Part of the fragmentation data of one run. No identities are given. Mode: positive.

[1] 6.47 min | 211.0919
86.073 [13]
97.039 [3]
98.035 [5]
138.094 [4]
153.032 [2]
154.035 [3]
155.115 [4]
183.104 [6]
189.046 [2]
211.092 [100]

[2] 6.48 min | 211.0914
86.074 [15]
98.033 [10]
109.063 [2]
114.040 [2]
114.067 [5]
138.090 [3]
154.035 [6]
183.104 [8]
194.068 [5]
211.092 [100]

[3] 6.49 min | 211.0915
86.076 [20]
86.941 [3]
98.034 [13]
114.059 [4]
138.090 [4]
154.035 [9]
155.117 [3]
183.107 [7]
189.039 [3]
211.091 [100]

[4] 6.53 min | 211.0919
86.075 [20]
98.034 [14]
114.062 [2]
138.096 [4]
140.037 [2]
154.035 [8]
155.119 [5]
183.099 [5]
194.058 [2]
211.092 [100]

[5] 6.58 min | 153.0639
110.033 [23]
121.047 [16]
122.051 [10]
123.061 [38]
135.034 [9]
135.057 [40]
136.053 [13]
153.065 [100]

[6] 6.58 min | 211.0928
86.074 [17]
96.053 [2]
98.035 [6]
138.006 [2]
154.036 [11]
155.042 [2]
183.105 [8]
190.038 [2]
194.072 [4]
211.093 [100]

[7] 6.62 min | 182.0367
97.050 [16]
123.053 [11]
138.036 [11]
138.084 [11]
140.036 [11]
153.103 [9]
154.045 [9]
164.027 [18]
176.048 [9]
182.040 [100]

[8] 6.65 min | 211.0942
80.029 [2]
86.073 [10]
98.037 [8]
114.061 [5]
127.059 [8]
138.092 [3]
166.087 [2]
182.076 [4]
183.106 [9]
211.094 [100]

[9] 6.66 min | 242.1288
84.058 [9]
86.074 [10]
112.050 [8]
113.080 [7]
141.069 [14]
169.053 [6]
197.116 [7]
225.106 [56]
226.105 [6]
242.130 [100]

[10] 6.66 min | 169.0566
114.061 [10]
119.041 [18]
122.040 [13]
141.069 [23]
148.929 [7]
156.028 [7]
169.057 [100]

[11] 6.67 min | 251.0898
86.077 [14]
98.026 [7]
110.044 [35]
178.090 [13]
190.095 [9]
205.079 [10]
211.097 [10]
223.107 [7]
224.101 [11]
251.092 [100]

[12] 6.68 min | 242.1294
84.058 [5]
85.017 [5]
86.075 [10]
129.077 [5]
141.069 [18]
197.119 [7]
225.106 [56]
225.138 [5]
226.109 [7]
242.130 [100]

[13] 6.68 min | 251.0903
83.038 [7]
110.046 [43]
122.058 [4]
166.004 [5]
166.028 [7]
178.090 [9]
204.956 [4]
223.097 [5]
234.079 [4]
251.092 [100]

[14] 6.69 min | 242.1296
84.030 [5]
84.058 [14]
86.077 [7]
98.032 [5]
113.008 [6]
141.072 [6]
197.122 [5]
225.107 [62]
226.108 [6]
242.130 [100]

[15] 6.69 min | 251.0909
82.034 [8]
86.069 [7]
98.954 [9]
110.046 [32]
111.031 [8]
166.021 [12]
178.096 [20]
223.103 [14]
233.061 [8]
251.091 [100]

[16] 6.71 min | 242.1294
84.062 [7]
141.066 [13]
152.105 [7]
180.097 [7]
197.114 [21]
198.119 [7]
225.080 [12]
225.107 [65]
226.106 [15]
242.128 [100]

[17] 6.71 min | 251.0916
83.039 [7]
86.076 [19]
110.046 [62]
145.029 [8]
167.080 [9]
175.104 [8]
178.087 [15]
190.038 [11]
190.087 [10]
251.093 [100]

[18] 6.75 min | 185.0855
76.914 [13]
84.942 [13]
114.063 [23]
116.943 [14]
127.846 [16]
134.924 [13]
143.930 [14]
148.928 [23]
163.026 [15]
185.086 [100]

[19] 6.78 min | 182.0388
103.055 [11]
114.065 [9]
140.034 [14]
149.003 [9]
153.103 [54]
154.108 [18]
155.084 [37]
156.083 [11]
164.037 [21]
182.039 [100]

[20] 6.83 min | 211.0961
80.031 [3]
86.077 [22]
98.037 [5]
114.066 [3]
138.097 [4]
154.041 [2]
166.082 [3]
183.108 [3]
184.111 [3]
211.096 [100]

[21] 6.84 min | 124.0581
83.043 [8]
106.048 [14]
107.037 [5]
124.057 [100]

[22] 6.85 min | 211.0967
86.075 [12]
95.054 [3]
98.036 [8]
138.095 [6]
154.036 [8]
155.040 [3]
156.119 [2]
183.107 [17]
195.043 [3]
211.097 [100]

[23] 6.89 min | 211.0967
86.075 [16]
87.081 [2]
98.037 [6]
117.019 [2]
138.096 [7]
154.039 [7]
166.084 [2]
167.119 [2]
183.110 [7]
211.097 [100]

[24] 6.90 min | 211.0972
86.076 [21]
98.038 [11]
107.057 [2]
111.031 [2]
114.064 [2]
138.097 [7]
140.170 [2]
154.034 [6]
183.102 [2]
211.097 [100]

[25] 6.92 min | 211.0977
86.076 [23]
98.039 [6]
99.037 [4]
114.067 [3]
138.096 [4]
153.024 [3]
154.041 [12]
183.110 [7]
192.057 [3]
211.096 [100]

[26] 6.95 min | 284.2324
85.042 [5]
88.057 [6]
92.026 [6]
95.060 [5]
102.066 [5]
115.937 [5]
135.083 [4]
263.835 [6]
279.844 [7]
284.232 [100]

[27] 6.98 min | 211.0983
86.078 [16]
87.081 [2]
98.036 [12]
116.947 [2]
139.080 [1]
139.100 [1]
154.037 [7]
155.122 [3]
183.110 [7]
211.097 [100]

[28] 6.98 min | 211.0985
84.943 [2]
86.076 [21]
98.036 [15]
114.065 [3]
138.098 [4]
154.039 [7]
155.049 [4]
182.104 [2]
183.108 [5]
211.099 [100]

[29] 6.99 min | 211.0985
83.067 [2]
86.077 [18]
98.037 [13]
110.037 [3]
136.037 [2]
152.041 [3]
154.040 [11]
183.110 [19]
184.110 [3]
211.097 [100]

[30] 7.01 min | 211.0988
86.076 [20]
87.081 [5]
98.037 [3]
114.071 [3]
127.056 [3]
138.095 [3]
139.099 [2]
155.116 [3]
183.109 [7]
211.099 [100]

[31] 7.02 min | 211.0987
86.077 [23]
98.038 [16]
114.068 [7]
153.031 [4]
154.044 [5]
155.118 [5]
168.104 [5]
183.111 [12]
184.110 [5]
211.097 [100]

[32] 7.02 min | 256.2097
83.054 [7]
89.044 [5]
111.093 [4]
135.941 [3]
152.085 [4]
189.072 [5]
217.030 [4]
233.842 [6]
254.103 [5]
256.209 [100]

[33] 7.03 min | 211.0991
86.028 [2]
86.078 [17]
98.038 [11]
98.069 [4]
99.042 [3]
138.097 [3]
154.037 [10]
173.983 [3]
195.065 [2]
211.100 [100]

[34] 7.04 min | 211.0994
86.078 [18]
87.079 [6]
98.038 [8]
114.067 [4]
126.012 [2]
138.098 [3]
154.040 [3]
155.126 [3]
183.113 [14]
211.099 [100]

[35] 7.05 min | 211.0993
86.077 [23]
98.039 [8]
114.067 [5]
124.087 [3]
137.040 [3]
154.041 [6]
183.104 [5]
184.115 [5]
185.123 [4]
211.099 [100]

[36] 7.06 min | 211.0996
86.077 [11]
87.076 [2]
98.038 [7]
99.035 [3]
138.097 [4]
154.041 [12]
171.078 [2]
183.111 [2]
184.111 [4]
211.102 [100]

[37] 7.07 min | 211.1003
86.076 [16]
98.038 [4]
110.061 [2]
114.066 [2]
126.054 [2]
138.101 [3]
154.037 [2]
155.055 [2]
185.034 [2]
211.100 [100]

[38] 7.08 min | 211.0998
86.077 [17]
98.037 [3]
114.067 [8]
138.095 [2]
153.060 [2]
154.040 [4]
168.107 [2]
183.111 [5]
184.115 [2]
211.100 [100]

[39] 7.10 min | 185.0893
112.081 [10]
114.932 [17]
132.940 [22]
142.959 [10]
149.929 [9]
161.933 [15]
166.008 [9]
173.044 [11]
181.929 [10]
185.090 [100]

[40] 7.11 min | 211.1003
86.077 [19]
98.039 [9]
109.053 [1]
114.065 [4]
138.099 [1]
151.010 [1]
154.041 [6]
183.117 [4]
185.135 [2]
211.100 [100]

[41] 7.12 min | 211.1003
86.077 [9]
98.038 [14]
110.033 [3]
114.075 [3]
139.104 [4]
141.958 [3]
154.044 [4]
155.043 [3]
183.114 [10]
211.102 [100]

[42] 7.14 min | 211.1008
86.079 [19]
98.038 [13]
114.066 [8]
138.097 [3]
154.043 [9]
155.046 [3]
163.955 [3]
181.017 [3]
183.111 [11]
211.101 [100]

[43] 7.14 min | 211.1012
86.077 [15]
87.081 [2]
98.040 [4]
114.065 [3]
154.041 [3]
155.121 [3]
161.018 [1]
164.064 [1]
183.110 [6]
211.102 [100]

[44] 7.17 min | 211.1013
86.078 [13]
98.040 [5]
114.069 [2]
126.043 [3]
138.102 [4]
154.040 [8]
155.123 [2]
183.111 [9]
183.221 [2]
211.100 [100]

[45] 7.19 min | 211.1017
86.079 [15]
97.055 [3]
97.081 [3]
98.041 [9]
114.066 [11]
137.048 [3]
153.034 [3]
154.042 [4]
183.111 [4]
211.101 [100]

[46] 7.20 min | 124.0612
106.051 [20]
124.060 [100]

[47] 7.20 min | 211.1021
86.075 [10]
93.024 [2]
98.038 [13]
99.046 [3]
114.067 [5]
124.052 [2]
168.103 [2]
183.116 [7]
185.124 [3]
211.103 [100]

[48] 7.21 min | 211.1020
86.079 [14]
98.041 [6]
114.070 [4]
125.046 [2]
135.086 [2]
138.100 [6]
154.044 [5]
155.128 [3]
183.112 [5]
211.103 [100]

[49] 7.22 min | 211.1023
86.077 [18]
98.041 [4]
113.046 [2]
114.067 [10]
138.095 [3]
154.046 [6]
155.124 [2]
183.112 [10]
184.119 [4]
211.102 [100]

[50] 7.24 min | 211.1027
77.005 [2]
86.079 [19]
97.045 [2]
138.098 [7]
154.037 [3]
154.054 [2]
155.114 [2]
166.093 [5]
185.026 [3]
211.102 [100]

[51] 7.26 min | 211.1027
86.083 [8]
98.038 [15]
109.055 [4]
114.068 [8]
121.001 [3]
153.031 [3]
154.043 [14]
183.068 [3]
183.109 [14]
211.103 [100]

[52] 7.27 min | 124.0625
106.051 [10]
116.949 [8]
124.062 [100]

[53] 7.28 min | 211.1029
86.080 [18]
87.074 [3]
98.040 [7]
114.069 [6]
123.061 [3]
126.055 [4]
127.062 [3]
138.098 [3]
154.044 [13]
211.103 [100]

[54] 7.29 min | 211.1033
86.078 [16]
98.041 [6]
138.098 [4]
149.085 [2]
152.038 [3]
154.048 [5]
154.073 [2]
155.127 [2]
183.112 [5]
211.103 [100]

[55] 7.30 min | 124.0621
82.050 [8]
83.043 [14]
101.927 [6]
115.936 [6]
124.063 [100]

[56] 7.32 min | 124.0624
83.044 [9]
84.941 [7]
96.040 [11]
124.064 [100]

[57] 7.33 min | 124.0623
97.059 [12]
106.048 [8]
115.942 [11]
124.063 [100]

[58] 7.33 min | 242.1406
85.027 [10]
86.080 [15]
87.082 [8]
95.043 [8]
113.083 [18]
141.076 [52]
154.036 [9]
225.118 [66]
226.121 [13]
242.138 [100]

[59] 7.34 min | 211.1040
86.079 [21]
98.040 [10]
114.068 [6]
138.099 [3]
154.043 [12]
164.064 [3]
168.111 [2]
183.111 [2]
184.115 [2]
211.104 [100]

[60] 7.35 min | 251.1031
82.037 [10]
84.065 [6]
95.044 [5]
110.050 [38]
125.047 [5]
166.015 [6]
166.036 [8]
170.077 [5]
178.101 [26]
251.104 [100]

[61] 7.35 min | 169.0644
85.054 [6]
86.079 [5]
98.043 [11]
139.056 [7]
143.086 [6]
169.065 [100]

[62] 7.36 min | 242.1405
84.065 [8]
86.080 [9]
112.055 [6]
113.086 [17]
141.076 [20]
170.074 [5]
197.125 [8]
225.118 [51]
226.121 [9]
242.141 [100]

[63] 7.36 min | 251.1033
86.079 [6]
110.049 [24]
111.051 [6]
145.032 [4]
157.107 [4]
166.030 [6]
178.098 [9]
195.073 [4]
223.116 [11]
251.103 [100]

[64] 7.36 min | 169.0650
82.928 [11]
98.046 [9]
113.086 [7]
129.985 [8]
141.072 [8]
143.058 [9]
146.085 [12]
148.933 [6]
162.959 [10]
169.065 [100]

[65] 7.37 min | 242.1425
84.063 [12]
86.079 [4]
113.086 [7]
129.075 [9]
141.075 [16]
181.065 [7]
197.126 [6]
225.118 [74]
226.123 [6]
242.141 [100]

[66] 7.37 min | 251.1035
81.028 [7]
82.041 [7]
84.061 [6]
110.049 [38]
138.036 [6]
166.033 [8]
190.096 [7]
210.055 [10]
211.052 [7]
251.103 [100]

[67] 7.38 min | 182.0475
110.051 [15]
112.055 [10]
135.978 [8]
138.044 [8]
140.040 [8]
153.113 [9]
155.089 [21]
156.040 [9]
164.041 [14]
182.048 [100]

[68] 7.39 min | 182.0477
120.033 [10]
137.044 [11]
138.035 [14]
148.997 [15]
153.110 [27]
155.091 [12]
163.031 [18]
164.041 [10]
165.039 [12]
182.045 [100]

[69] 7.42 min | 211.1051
84.063 [2]
86.079 [22]
98.040 [10]
137.042 [2]
138.102 [4]
154.046 [7]
165.080 [3]
166.091 [2]
167.122 [4]
211.105 [100]

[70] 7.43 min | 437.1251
136.049 [16]
137.057 [9]
185.067 [5]
203.067 [100]
207.076 [14]
208.078 [5]
235.063 [8]
366.097 [5]
383.008 [4]
437.131 [5]

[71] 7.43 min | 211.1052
86.079 [17]
98.040 [10]
114.071 [11]
127.062 [2]
154.045 [3]
155.130 [2]
166.997 [2]
183.113 [9]
185.133 [3]
211.105 [100]

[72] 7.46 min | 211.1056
86.080 [15]
98.041 [7]
127.074 [3]
140.969 [4]
154.048 [7]
155.051 [3]
156.127 [4]
183.114 [8]
184.114 [3]
211.106 [100]

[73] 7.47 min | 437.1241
84.064 [7]
86.083 [11]
118.038 [7]
136.049 [23]
185.060 [12]
203.067 [100]
204.072 [19]
207.076 [30]
267.051 [8]
268.795 [8]

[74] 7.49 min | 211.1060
86.080 [18]
98.042 [5]
99.046 [5]
114.070 [5]
127.062 [4]
139.105 [3]
154.047 [6]
155.124 [4]
183.114 [14]
211.106 [100]

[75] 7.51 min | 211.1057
86.081 [20]
98.038 [6]
114.070 [6]
138.104 [5]
154.041 [4]
155.126 [5]
166.097 [4]
167.133 [6]
185.128 [4]
211.105 [100]

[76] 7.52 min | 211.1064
84.066 [1]
86.080 [10]
98.040 [3]
110.048 [1]
114.071 [4]
138.102 [2]
154.040 [5]
183.117 [6]
185.128 [2]
211.107 [100]

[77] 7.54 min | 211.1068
86.080 [16]
87.088 [3]
98.041 [8]
138.105 [9]
143.090 [2]
154.047 [6]
155.128 [4]
156.040 [2]
183.115 [9]
211.107 [100]

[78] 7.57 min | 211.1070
86.080 [22]
98.042 [16]
123.065 [3]
137.128 [3]
138.107 [5]
154.043 [8]
154.085 [2]
165.109 [3]
183.116 [6]
211.108 [100]

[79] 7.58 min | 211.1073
86.081 [17]
98.043 [12]
114.069 [5]
138.098 [3]
140.116 [3]
154.048 [3]
155.125 [4]
183.117 [7]
184.119 [4]
211.107 [100]

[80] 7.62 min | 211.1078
86.081 [36]
98.041 [10]
114.069 [4]
126.112 [4]
128.061 [3]
138.101 [4]
154.032 [3]
170.168 [3]
183.120 [9]
211.109 [100]

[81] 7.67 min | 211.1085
86.082 [24]
98.012 [2]
98.043 [13]
138.104 [2]
152.046 [3]
153.037 [4]
154.047 [9]
183.121 [9]
194.089 [3]
211.108 [100]

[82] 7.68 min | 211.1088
86.080 [13]
98.043 [8]
114.070 [4]
138.103 [4]
154.046 [14]
155.129 [4]
180.093 [3]
183.120 [5]
183.141 [3]
211.109 [100]

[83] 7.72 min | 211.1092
83.071 [4]
86.081 [24]
98.039 [5]
114.070 [8]
138.105 [4]
154.047 [8]
155.129 [6]
156.121 [3]
183.115 [3]
211.109 [100]

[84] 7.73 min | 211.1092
84.069 [3]
86.082 [15]
98.044 [8]
138.104 [3]
154.047 [6]
155.047 [5]
155.135 [4]
183.100 [5]
183.121 [10]
211.110 [100]

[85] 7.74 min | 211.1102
86.081 [27]
98.043 [13]
111.060 [3]
114.068 [4]
138.103 [7]
140.110 [6]
153.041 [7]
183.132 [4]
195.055 [3]
211.111 [100]

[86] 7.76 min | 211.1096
75.931 [3]
86.081 [16]
98.041 [13]
100.054 [2]
114.072 [4]
154.048 [3]
156.107 [5]
183.121 [5]
184.119 [3]
211.110 [100]

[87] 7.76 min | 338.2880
81.055 [10]
97.085 [9]
109.085 [8]
125.075 [8]
142.101 [8]
219.173 [9]
282.232 [8]
303.256 [14]
321.266 [21]
338.287 [100]

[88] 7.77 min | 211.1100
86.082 [11]
98.043 [19]
114.071 [5]
127.067 [3]
140.123 [3]
154.048 [10]
155.131 [5]
156.036 [3]
183.127 [6]
211.109 [100]

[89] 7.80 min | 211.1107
85.060 [2]
86.081 [29]
87.083 [2]
98.040 [3]
114.074 [3]
138.100 [3]
154.050 [13]
183.121 [7]
184.121 [2]
211.111 [100]

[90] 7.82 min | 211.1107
86.082 [14]
98.044 [5]
99.046 [3]
100.061 [3]
108.067 [3]
114.071 [4]
141.960 [3]
154.052 [5]
183.119 [6]
211.111 [100]

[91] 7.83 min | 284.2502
83.070 [4]
87.032 [5]
97.086 [5]
125.105 [4]
129.065 [4]
228.866 [10]
238.869 [4]
261.856 [20]
282.236 [5]
284.251 [100]

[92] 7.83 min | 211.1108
86.082 [20]
98.044 [10]
109.064 [3]
114.070 [3]
154.050 [9]
155.055 [3]
156.136 [3]
168.110 [3]
183.120 [5]
211.112 [100]

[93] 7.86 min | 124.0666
79.043 [4]
83.046 [10]
104.039 [3]
124.067 [100]

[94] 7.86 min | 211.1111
86.083 [11]
98.041 [7]
126.113 [3]
138.106 [2]
167.125 [3]
168.054 [2]
168.129 [2]
183.122 [7]
209.101 [2]
211.112 [100]

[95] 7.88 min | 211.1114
86.082 [18]
98.044 [17]
125.050 [4]
138.098 [5]
141.086 [4]
170.161 [3]
171.096 [6]
183.127 [4]
209.097 [3]
211.111 [100]

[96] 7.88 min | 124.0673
82.930 [5]
108.059 [5]
124.067 [100]

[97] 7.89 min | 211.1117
82.051 [2]
86.081 [14]
97.050 [3]
98.041 [7]
98.055 [3]
138.104 [6]
151.037 [3]
154.049 [3]
183.120 [5]
211.112 [100]

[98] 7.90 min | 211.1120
86.081 [25]
98.044 [9]
114.072 [7]
138.108 [4]
140.017 [3]
154.048 [3]
183.119 [8]
184.124 [3]
209.099 [4]
211.113 [100]

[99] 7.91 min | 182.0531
110.087 [9]
112.041 [9]
114.942 [13]
127.103 [9]
153.081 [12]
153.114 [18]
155.096 [24]
163.080 [11]
164.043 [28]
182.053 [100]

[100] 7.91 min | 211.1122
86.082 [22]
98.045 [13]
109.047 [3]
114.078 [6]
138.104 [4]
140.117 [3]
142.027 [3]
154.051 [7]
183.122 [6]
211.112 [100]

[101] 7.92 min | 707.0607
223.032 [4]
225.010 [5]
299.019 [10]
300.020 [8]
301.012 [5]
355.018 [4]
357.012 [11]
371.044 [5]
373.039 [6]
707.065 [100]

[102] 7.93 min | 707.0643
225.011 [16]
226.988 [9]
267.946 [7]
270.951 [6]
355.018 [7]
361.969 [7]
371.042 [10]
373.042 [16]
374.027 [7]
707.068 [100]

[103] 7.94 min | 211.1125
83.072 [3]
86.083 [48]
98.045 [10]
114.075 [6]
154.048 [8]
155.128 [3]
168.050 [3]
183.123 [6]
185.135 [6]
211.112 [100]

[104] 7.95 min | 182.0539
118.045 [8]
124.073 [7]
125.056 [9]
138.039 [13]
140.048 [15]
153.116 [8]
156.045 [8]
163.048 [9]
164.046 [28]
182.053 [100]

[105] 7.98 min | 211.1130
86.082 [22]
98.046 [6]
113.095 [3]
138.106 [9]
140.120 [5]
151.069 [3]
154.051 [13]
155.037 [4]
156.128 [3]
211.112 [100]

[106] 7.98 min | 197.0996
85.088 [2]
98.045 [8]
100.057 [2]
124.100 [2]
137.052 [2]
154.048 [7]
156.073 [2]
169.109 [16]
180.041 [2]
197.100 [100]

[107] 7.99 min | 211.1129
86.083 [15]
98.045 [10]
114.074 [4]
125.053 [3]
154.051 [10]
166.092 [5]
169.087 [4]
183.123 [13]
185.082 [3]
211.112 [100]

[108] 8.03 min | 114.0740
99.988 [5]
101.995 [13]
102.925 [8]
114.073 [100]

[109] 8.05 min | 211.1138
86.083 [16]
87.073 [3]
98.044 [14]
114.073 [4]
138.114 [3]
139.046 [3]
154.050 [5]
155.135 [3]
155.154 [3]
211.113 [100]

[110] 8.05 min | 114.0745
86.077 [7]
92.933 [5]
98.993 [9]
99.990 [8]
107.998 [37]
108.996 [20]
110.978 [5]
114.074 [100]

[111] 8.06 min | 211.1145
86.082 [18]
98.042 [5]
113.056 [2]
114.074 [6]
127.069 [3]
138.110 [4]
155.133 [7]
168.115 [2]
183.120 [9]
211.114 [100]

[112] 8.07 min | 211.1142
83.073 [5]
84.059 [3]
86.082 [5]
98.045 [10]
123.045 [3]
138.107 [14]
140.114 [3]
155.132 [6]
183.130 [7]
211.116 [100]

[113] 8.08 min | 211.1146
86.083 [14]
98.048 [4]
114.075 [4]
153.049 [4]
154.054 [7]
182.095 [3]
183.122 [8]
184.126 [3]
194.084 [3]
211.115 [100]

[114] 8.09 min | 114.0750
98.990 [12]
109.002 [10]
114.073 [100]

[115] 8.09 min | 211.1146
86.083 [14]
96.074 [3]
98.043 [7]
109.084 [3]
138.108 [4]
154.049 [4]
155.134 [4]
168.110 [3]
183.124 [8]
211.115 [100]

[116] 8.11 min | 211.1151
86.064 [3]
86.084 [13]
98.045 [7]
114.077 [3]
153.048 [4]
154.054 [3]
168.051 [3]
168.117 [3]
183.126 [5]
211.115 [100]

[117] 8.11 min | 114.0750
79.049 [7]
96.065 [6]
98.981 [9]
107.994 [8]
110.999 [8]
114.075 [100]

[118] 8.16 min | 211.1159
86.087 [8]
98.047 [11]
99.056 [3]
114.061 [4]
115.035 [3]
150.036 [3]
155.134 [8]
168.038 [3]
183.129 [5]
211.115 [100]

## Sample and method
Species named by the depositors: Escherichia coli
Instrument: maXis 4G
Medium: tryptic soy broth
Extract: solid-phase extraction, methanol eluate
Material: culture supernatant
Title: AMG Bloom Attack
Keywords: bacteria, cultures, bloom
Accession: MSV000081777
